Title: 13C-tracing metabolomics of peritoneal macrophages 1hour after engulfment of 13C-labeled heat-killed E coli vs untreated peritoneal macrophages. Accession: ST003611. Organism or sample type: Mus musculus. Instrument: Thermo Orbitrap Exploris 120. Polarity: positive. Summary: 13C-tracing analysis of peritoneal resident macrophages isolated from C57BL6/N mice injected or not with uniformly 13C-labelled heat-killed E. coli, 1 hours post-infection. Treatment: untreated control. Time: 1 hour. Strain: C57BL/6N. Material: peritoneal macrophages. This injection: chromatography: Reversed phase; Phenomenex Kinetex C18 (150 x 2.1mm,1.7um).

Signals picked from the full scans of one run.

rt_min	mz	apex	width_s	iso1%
3.97	241.216	6.9e4	2	-
3.97	156.976	7.8e5	14	-
3.97	404.816	5.4e5	14	-
3.97	154.995	2.8e5	3	-
3.97	117.982	2.3e5	7	-
3.97	141.962	1.6e5	3	-
3.97	182.962	1.2e5	11	-
3.97	125.536	9.8e4	3	-
3.97	277.905	9.8e4	6	-
3.97	241.884	8.2e4	1	-
3.97	188.000	7.7e4	5	-
3.98	203.463	2.8e5	11	-
3.98	154.986	2.1e5	6	-
3.98	119.528	1.6e5	5	-
3.98	249.593	1.1e5	3	-
3.98	116.962	8.9e4	5	-
3.98	174.128	6.7e4	2	-
3.98	90.507	1.0e6	5	-
3.98	115.964	7.9e5	2	-
3.98	111.023	4.2e5	3	-
3.98	91.028	2.2e5	10	-
3.98	339.860	1.1e5	8	-
3.98	147.984	8.7e4	5	-
3.98	131.904	8.1e4	2	-
3.98	149.940	8.0e4	2	-
3.99	145.035	2.1e5	12	-
3.99	144.999	1.3e5	4	-
3.99	191.001	1.2e5	3	-
3.99	119.523	1.0e5	5	-
3.99	101.011	8.5e4	4	-
3.99	294.863	1.9e5	15	-
3.99	94.547	8.6e4	2	-
3.99	201.999	8.2e4	4	-
4.00	303.895	1.7e5	3	-
4.00	78.501	1.5e5	5	-
4.00	332.887	1.0e5	7	-
4.00	197.463	9.6e4	5	-
4.00	299.913	9.7e5	14	-
4.00	112.520	3.7e5	2	-
4.00	155.978	1.5e5	5	-
